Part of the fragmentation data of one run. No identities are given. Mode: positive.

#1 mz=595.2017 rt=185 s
strong (>30%): 59.062 560.474 595.203
medium (5-30%): 279.235 401.190 542.468 559.470 578.480 578.508
weak (<5%): 205.196 238.995 266.222 297.241 392.375 401.209 403.359 405.385 524.442 535.211 535.269 535.300 559.504 577.473

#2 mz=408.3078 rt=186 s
strong (>30%): 221.175 250.177 266.173 408.309
medium (5-30%): 81.019 94.026 149.023 150.089 164.104 178.120 192.135 195.123 206.151 220.167 248.163 362.303 391.340 406.293
weak (<5%): 136.073 222.183 236.162 249.170

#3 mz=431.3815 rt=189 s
strong (>30%): 195.036 237.083
medium (5-30%): 116.970 177.016 295.197 321.221 431.379
weak (<5%): 59.065 134.980 244.198 321.209 373.115

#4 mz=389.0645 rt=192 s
strong (>30%): 195.035
medium (5-30%): 116.968 371.054 389.064
weak (<5%): 134.978

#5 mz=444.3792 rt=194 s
strong (>30%): 59.063 310.212 324.228 444.381
medium (5-30%): 100.112 250.175 309.215 323.223 327.227 328.228 342.234 384.250
weak (<5%): 83.088 135.126 300.126 328.212 341.238 366.243 427.375

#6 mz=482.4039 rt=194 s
strong (>30%): 283.175 465.372 482.399
medium (5-30%): 89.062 133.087 177.109 225.061 367.286 373.093 465.131
weak (<5%): 57.072 104.105

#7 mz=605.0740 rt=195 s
strong (>30%): 217.019 411.046
medium (5-30%): 195.039 605.067
weak (<5%): 295.068 397.199 545.270

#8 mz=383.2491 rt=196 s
strong (>30%): 323.225
medium (5-30%): 341.235 383.252
weak (<5%): 324.228

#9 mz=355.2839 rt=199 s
strong (>30%): 355.281
medium (5-30%): 59.063 123.120 165.074 176.139 243.055
weak (<5%): 103.073

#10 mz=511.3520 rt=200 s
strong (>30%): 511.356
medium (5-30%): 59.061
weak (<5%): 104.111 185.081 368.285 390.976

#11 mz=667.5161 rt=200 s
strong (>30%): 323.225 607.497 667.516
medium (5-30%): 309.208 341.233 383.242
weak (<5%): 323.264 324.224 327.217 342.233 383.257 473.371 625.504

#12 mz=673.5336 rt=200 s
strong (>30%): 329.243 673.536
medium (5-30%): 367.286 389.262
weak (<5%): 631.508

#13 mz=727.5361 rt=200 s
strong (>30%): 667.517
medium (5-30%): 309.209 323.226 383.252 443.269 607.498 727.540
weak (<5%): 327.219 341.238 667.578 668.523 685.535

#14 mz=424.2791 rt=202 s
strong (>30%): 323.227
medium (5-30%): 237.148 239.145 341.235 383.247 424.282
weak (<5%): 149.025 195.036 359.254 383.282 401.257 407.343

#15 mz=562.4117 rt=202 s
strong (>30%): 217.018
medium (5-30%): 104.106 195.035 218.020 367.284 368.261 368.286 502.277 545.273
weak (<5%): 133.103 184.069 367.263 411.175 520.299 521.248 526.188 545.284 545.297 545.451

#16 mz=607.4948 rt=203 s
strong (>30%): 323.225 607.499
medium (5-30%): 217.018 341.237 413.264 547.234 547.258 549.346
weak (<5%): 59.062 487.212 545.247 563.238

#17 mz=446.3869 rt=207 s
strong (>30%): 59.063 405.310
medium (5-30%): 60.063 405.218 405.246 411.343 411.392 429.384
weak (<5%): 60.068 60.074

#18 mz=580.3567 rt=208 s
strong (>30%): 195.036
medium (5-30%): 116.967 522.360 526.458 580.354
weak (<5%): 311.296 562.483

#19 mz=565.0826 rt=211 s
strong (>30%): 371.054
medium (5-30%): 195.035 329.010 509.187 565.083
weak (<5%): 116.970 223.053 268.955 271.193 310.996 335.180 353.050 377.095 453.110

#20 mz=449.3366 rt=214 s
strong (>30%): 59.063 449.337
medium (5-30%): 195.038 342.305 373.060 396.324 414.316 414.336 432.348
weak (<5%): 59.083 116.966 255.005 268.265 332.289 336.139 367.279 431.381

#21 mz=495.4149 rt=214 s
strong (>30%): 59.063 217.018 301.088 323.241 413.267
medium (5-30%): 116.968 195.035 195.048 228.975 375.002 397.261
weak (<5%): 392.997

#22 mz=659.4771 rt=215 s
strong (>30%): 659.484
medium (5-30%): 133.087 177.111 284.291 539.270 555.246 650.965
weak (<5%): 59.063 89.062 117.095 195.033 217.017 238.994 301.082 301.139 309.190 365.327 455.325 524.839 597.190 599.263 599.287 601.401 650.989 651.476

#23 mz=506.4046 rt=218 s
strong (>30%): 341.304 359.316 397.330 471.369 489.377 506.412
medium (5-30%): 113.061 131.069 187.099 267.269 355.277
weak (<5%): 129.051 285.285 312.325 340.207 355.296 489.344

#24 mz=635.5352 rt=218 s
strong (>30%): 501.268 575.306 635.527
medium (5-30%): 59.063 277.232 381.288
weak (<5%): 195.036 519.302 575.346

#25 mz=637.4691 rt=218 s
strong (>30%): 581.238 637.468
medium (5-30%): 59.063 89.062 133.085 443.345 525.182 628.956
weak (<5%): 177.116 195.039 221.137 279.100 337.019 457.283 501.266 502.818 515.229 517.244 525.163 547.229 555.230 576.421 577.241 577.273 577.306 579.407 581.214 591.305

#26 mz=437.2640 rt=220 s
strong (>30%): 59.064 419.384 437.261
medium (5-30%): 195.034 195.049 221.227 256.961 304.898 316.990 419.348
weak (<5%): 153.046 383.338

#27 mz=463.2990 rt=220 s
strong (>30%): 381.297 463.299
medium (5-30%): 104.993 403.284
weak (<5%): 148.068 195.038 329.241 430.083

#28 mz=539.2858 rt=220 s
strong (>30%): 405.225 479.266 539.283
medium (5-30%): 213.003 371.050 497.272
weak (<5%): 180.981 195.032 381.293 381.313

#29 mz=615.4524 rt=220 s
strong (>30%): 555.254 615.454
medium (5-30%): 195.039 441.269 481.218 598.499 606.928 606.950
weak (<5%): 89.065 133.084 177.111 221.136 246.227 274.974 282.256 300.260 309.188 318.290 341.338 397.249 415.264 421.243 544.466 555.373 591.367

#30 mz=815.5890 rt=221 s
strong (>30%): 457.284 755.567 815.589
medium (5-30%): 323.227 397.261 415.272 663.515 681.527
weak (<5%): 341.235 475.294 607.491

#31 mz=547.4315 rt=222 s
strong (>30%): 547.425
medium (5-30%): 59.062 303.221 513.341 530.367 545.721
weak (<5%): 267.198 275.199

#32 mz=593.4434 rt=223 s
strong (>30%): 593.445
medium (5-30%): 280.225 414.297 558.475 576.468 584.922
weak (<5%): 89.058 133.086 151.108 177.114 184.071 195.034 195.057 277.221 279.223 279.237 297.250 397.245 450.274 584.945

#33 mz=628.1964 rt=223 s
strong (>30%): 355.069 371.103 445.119 628.196
medium (5-30%): 73.050 149.043 223.064 266.992 281.055 297.083 341.018 429.078 435.382 587.214 611.149
weak (<5%): 133.011 133.087 133.093 221.082 250.967 267.003 415.241 429.103 448.783

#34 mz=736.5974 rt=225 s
strong (>30%): 342.308 359.316 360.319 361.322 377.345 378.290 557.443
medium (5-30%): 245.159 267.269 268.272 323.225 341.304 343.311 376.343 378.348 736.595
weak (<5%): 269.275 378.791 415.273 557.944

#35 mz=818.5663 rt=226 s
strong (>30%): 460.258 818.565
medium (5-30%): 323.225 397.261
weak (<5%): 341.237 415.275 478.266 663.526 681.534 755.569 756.571

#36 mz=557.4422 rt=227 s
strong (>30%): 378.290 557.443
medium (5-30%): 245.160 323.227 415.274
weak (<5%): 131.002 223.050 341.236 341.306 378.793

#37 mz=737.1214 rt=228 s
strong (>30%): 378.290 378.791 557.444 557.945
medium (5-30%): 245.159 323.226 341.304 342.309 359.316 360.319 361.322 377.347 415.276
weak (<5%): 324.227 343.311 376.342 378.349 558.449

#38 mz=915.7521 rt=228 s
strong (>30%): 378.290 557.443
medium (5-30%): 736.596
weak (<5%): 557.946

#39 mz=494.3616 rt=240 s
strong (>30%): 322.346 494.360
medium (5-30%): 340.355 420.325 476.348
weak (<5%): 59.062 195.034 300.105 324.223 364.181 374.277 381.310 434.283 434.302 458.294 459.387 477.262 477.312

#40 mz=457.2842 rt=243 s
strong (>30%): 323.226 457.284
medium (5-30%): 341.235 352.332 397.264 440.346
weak (<5%): 303.233 314.984 316.306 334.321 379.256 396.357 396.992 422.340

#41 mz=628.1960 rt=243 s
strong (>30%): 355.070 371.101 628.193
medium (5-30%): 207.034 223.064 266.998 281.051 297.081 341.017 429.084 445.121 593.155 611.167
weak (<5%): 73.048 149.047 241.072 265.019 285.012 359.034 504.211 577.129

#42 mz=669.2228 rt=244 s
strong (>30%): 669.219
medium (5-30%): 59.063
weak (<5%): 195.034 279.094 442.011 563.287 609.382 618.002

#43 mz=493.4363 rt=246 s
strong (>30%): 59.063 195.033 239.004 308.108 323.230 364.174 420.239 433.245 457.290 476.298 493.435
medium (5-30%): 116.967 210.184 217.015 251.051 252.053 299.110 307.099 307.112 341.236 363.161 363.182 397.259 433.018 434.301 457.223 476.220 476.319

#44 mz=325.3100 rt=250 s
strong (>30%): 116.967 195.036 249.070 290.287 308.234 325.306
medium (5-30%): 57.074 59.063 69.072 124.114 124.129 191.172 222.892

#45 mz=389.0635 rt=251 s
strong (>30%): 116.968 195.036
medium (5-30%): 371.055 389.064
weak (<5%): 134.979 152.989 329.009

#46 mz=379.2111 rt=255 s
strong (>30%): 149.022 214.953 217.016 258.963
medium (5-30%): 59.061 101.055 113.139 149.089 185.161 195.043 237.086 256.960 263.130 275.008 280.093 318.973 318.988 362.321 379.207
weak (<5%): 71.085 154.930 258.932

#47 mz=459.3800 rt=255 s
strong (>30%): 59.062 459.383
medium (5-30%): 100.117 195.034 291.081 323.234 325.234
weak (<5%): 199.176 314.990 399.256

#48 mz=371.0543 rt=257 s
strong (>30%): 116.968 195.035 328.997 371.051
medium (5-30%): 57.071 59.062 59.068 129.057 159.020 232.984 259.199 268.269 268.947 325.313 353.037

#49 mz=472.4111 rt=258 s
strong (>30%): 472.413
medium (5-30%): 59.062 338.250 352.259 413.278 437.404
weak (<5%): 356.248

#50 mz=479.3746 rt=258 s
strong (>30%): 419.358 479.369
medium (5-30%): 59.059 125.056 153.051 165.087 165.095 195.034 261.194 265.182 279.191 297.126 307.232 314.987 321.236 324.229 461.356
weak (<5%): 71.083 251.158 349.284

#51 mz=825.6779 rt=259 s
strong (>30%): 541.392 808.650 825.675
medium (5-30%): 117.089 175.134 233.175
weak (<5%): 291.217 349.256

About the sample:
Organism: Homo sapiens
Study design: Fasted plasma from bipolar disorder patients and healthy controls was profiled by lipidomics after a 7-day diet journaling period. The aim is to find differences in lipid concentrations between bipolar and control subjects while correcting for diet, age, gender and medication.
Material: fasted plasma
Method: positive mode QTOF
Clinical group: healthy control
Dataset: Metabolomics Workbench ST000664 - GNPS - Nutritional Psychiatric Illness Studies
